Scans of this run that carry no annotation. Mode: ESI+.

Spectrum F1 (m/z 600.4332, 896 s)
151.0730 : 43,
179.0691 : 54,
197.0797 : 101,
225.0754 : 1000,
226.0774 : 117,
281.1375 : 594,
282.1409 : 104,
299.1480 : 69,
411.2730 : 351,
412.2740 : 89

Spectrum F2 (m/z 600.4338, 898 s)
151.0753 : 39,
179.0699 : 64,
197.0808 : 87,
207.0653 : 43,
225.0750 : 1000,
226.0781 : 130,
281.1371 : 484,
282.1394 : 75,
411.2726 : 331,
412.2753 : 84

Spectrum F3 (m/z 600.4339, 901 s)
179.0694 : 49,
197.0801 : 68,
207.0655 : 32,
225.0754 : 1000,
226.0780 : 124,
281.1373 : 100,
337.1982 : 51,
411.2713 : 165,
412.2760 : 43,
467.3350 : 86

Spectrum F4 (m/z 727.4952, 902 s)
235.0928 : 146,
279.0849 : 850,
280.0880 : 103,
297.0965 : 1000,
409.2245 : 222,
410.2235 : 123,
447.3619 : 149,
448.3627 : 154,
521.3480 : 96,
727.5043 : 994

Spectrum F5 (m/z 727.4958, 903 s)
184.0763 : 87,
189.0942 : 88,
279.0855 : 507,
297.0962 : 1000,
298.0965 : 65,
409.2191 : 179,
447.3645 : 155,
448.3555 : 79,
581.3752 : 115,
727.5065 : 776

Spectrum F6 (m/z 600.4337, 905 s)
161.0592 : 66,
207.0637 : 155,
225.0749 : 1000,
226.0783 : 116,
243.0844 : 63,
281.1370 : 401,
282.1397 : 80,
299.1472 : 321,
411.2718 : 318,
412.2751 : 85

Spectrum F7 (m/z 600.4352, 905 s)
179.0692 : 64,
207.0642 : 188,
225.0749 : 1000,
226.0779 : 122,
281.1366 : 407,
282.1390 : 66,
299.1474 : 373,
300.1482 : 61,
411.2713 : 359,
412.2758 : 97

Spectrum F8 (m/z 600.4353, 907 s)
161.0592 : 63,
207.0648 : 147,
225.0753 : 1000,
226.0780 : 119,
281.1378 : 349,
282.1399 : 59,
299.1484 : 356,
300.1521 : 54,
411.2739 : 305,
412.2777 : 74

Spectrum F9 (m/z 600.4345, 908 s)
161.0590 : 58,
179.0702 : 67,
207.0646 : 141,
225.0757 : 1000,
226.0787 : 139,
281.1374 : 259,
299.1480 : 372,
300.1519 : 52,
411.2734 : 255,
412.2758 : 67

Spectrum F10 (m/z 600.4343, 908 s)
161.0598 : 56,
179.0687 : 74,
207.0648 : 138,
225.0753 : 1000,
226.0795 : 128,
281.1371 : 197,
299.1479 : 393,
300.1502 : 62,
411.2731 : 194,
412.2762 : 57

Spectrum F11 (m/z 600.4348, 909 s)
161.0593 : 47,
179.0697 : 64,
207.0647 : 143,
225.0755 : 1000,
226.0777 : 128,
281.1373 : 146,
299.1480 : 383,
300.1510 : 64,
411.2729 : 184,
412.2733 : 44

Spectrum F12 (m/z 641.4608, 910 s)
82.9489 : 108,
168.0355 : 187,
189.0889 : 202,
225.0713 : 133,
255.2291 : 130,
263.1509 : 108,
309.1377 : 127,
421.2434 : 135,
598.4992 : 169,
641.4672 : 1000

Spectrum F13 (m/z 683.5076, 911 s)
251.0883 : 102,
290.1377 : 63,
306.1322 : 65,
308.1478 : 1000,
309.1523 : 199,
325.1631 : 83,
326.1575 : 100,
364.2102 : 261,
382.2202 : 196,
494.3457 : 199

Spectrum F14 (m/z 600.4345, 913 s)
179.0699 : 66,
207.0645 : 172,
225.0749 : 1000,
226.0775 : 131,
243.0843 : 80,
281.1365 : 221,
299.1472 : 210,
337.1990 : 83,
411.2727 : 209,
412.2747 : 50

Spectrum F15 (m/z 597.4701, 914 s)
207.0645 : 164,
225.0745 : 1000,
262.1049 : 106,
264.1215 : 607,
265.1245 : 91,
281.1361 : 211,
282.1329 : 183,
299.1473 : 190,
338.1943 : 284,
411.2716 : 264

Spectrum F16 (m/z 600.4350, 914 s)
207.0641 : 171,
225.0751 : 1000,
226.0779 : 121,
243.0849 : 76,
264.1221 : 70,
281.1365 : 206,
299.1481 : 185,
337.1976 : 70,
411.2716 : 239,
412.2755 : 64

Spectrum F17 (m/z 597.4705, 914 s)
207.0657 : 119,
225.0746 : 846,
262.1065 : 159,
264.1216 : 1000,
265.1236 : 177,
281.1350 : 200,
282.1324 : 338,
299.1475 : 185,
338.1946 : 448,
411.2731 : 272

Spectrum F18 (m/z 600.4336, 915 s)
207.0644 : 165,
225.0749 : 1000,
226.0780 : 122,
243.0852 : 69,
264.1208 : 127,
265.1249 : 71,
281.1361 : 245,
299.1460 : 195,
337.1992 : 66,
411.2716 : 237

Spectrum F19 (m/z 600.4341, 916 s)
207.0643 : 185,
225.0748 : 1000,
226.0785 : 124,
264.1219 : 206,
265.1253 : 120,
281.1365 : 278,
282.1368 : 85,
299.1480 : 208,
337.2004 : 83,
411.2723 : 231

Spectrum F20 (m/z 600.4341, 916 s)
207.0643 : 175,
225.0757 : 1000,
226.0781 : 125,
264.1217 : 199,
265.1248 : 131,
281.1376 : 354,
282.1354 : 108,
299.1468 : 212,
337.1991 : 114,
411.2711 : 255

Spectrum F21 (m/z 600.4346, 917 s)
207.0646 : 181,
225.0747 : 1000,
226.0790 : 144,
264.1220 : 182,
265.1242 : 110,
281.1373 : 310,
299.1485 : 183,
337.2010 : 165,
411.2726 : 230,
523.3973 : 118

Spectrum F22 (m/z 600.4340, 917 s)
207.0644 : 183,
225.0753 : 1000,
226.0789 : 124,
264.1227 : 172,
265.1258 : 116,
281.1368 : 292,
299.1472 : 173,
337.2001 : 219,
411.2736 : 231,
523.4011 : 158

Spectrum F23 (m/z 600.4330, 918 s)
207.0659 : 207,
225.0749 : 1000,
226.0790 : 145,
264.1219 : 236,
265.1259 : 140,
281.1374 : 313,
299.1472 : 154,
337.1993 : 245,
411.2711 : 226,
523.3970 : 180

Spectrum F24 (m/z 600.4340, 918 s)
207.0649 : 210,
225.0752 : 1000,
264.1218 : 386,
265.1247 : 253,
281.1373 : 302,
299.1477 : 154,
337.1999 : 259,
411.2746 : 291,
523.3945 : 168,
600.4269 : 144

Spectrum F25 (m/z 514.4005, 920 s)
109.0646 : 47,
181.0493 : 646,
182.0541 : 68,
199.0595 : 313,
200.0624 : 31,
255.1224 : 1000,
256.1247 : 173,
367.2457 : 118,
368.2523 : 37,
497.3814 : 80

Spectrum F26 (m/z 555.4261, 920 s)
224.0648 : 289,
254.1410 : 294,
281.1704 : 383,
299.0599 : 292,
313.1811 : 442,
313.2120 : 283,
356.0739 : 620,
372.1018 : 389,
373.0990 : 1000,
555.4229 : 608

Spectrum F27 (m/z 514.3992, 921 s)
109.0646 : 64,
181.0489 : 634,
182.0517 : 66,
199.0594 : 306,
200.0620 : 32,
255.1222 : 1000,
256.1254 : 169,
367.2465 : 144,
368.2499 : 37,
497.3829 : 101

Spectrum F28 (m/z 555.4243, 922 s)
223.0584 : 587,
225.0601 : 545,
281.1752 : 381,
313.1725 : 485,
356.0744 : 1000,
357.0746 : 522,
371.1216 : 320,
372.1000 : 972,
373.0968 : 657,
497.3698 : 357

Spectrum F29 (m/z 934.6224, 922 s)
259.1674 : 199,
471.2359 : 237,
527.2997 : 583,
637.3003 : 377,
693.3632 : 638,
694.3658 : 245,
731.4120 : 184,
749.4249 : 1000,
750.4293 : 462,
805.4878 : 272

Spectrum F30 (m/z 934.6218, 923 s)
415.1737 : 175,
471.2371 : 265,
527.3005 : 555,
637.3010 : 406,
693.3636 : 669,
694.3664 : 284,
731.4154 : 176,
749.4271 : 1000,
750.4298 : 489,
805.4892 : 309

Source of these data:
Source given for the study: eudicotyledons
Acquired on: Maxis II q-TOF
Preparation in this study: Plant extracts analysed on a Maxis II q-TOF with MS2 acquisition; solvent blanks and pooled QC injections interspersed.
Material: stem
Study: Various plant parts
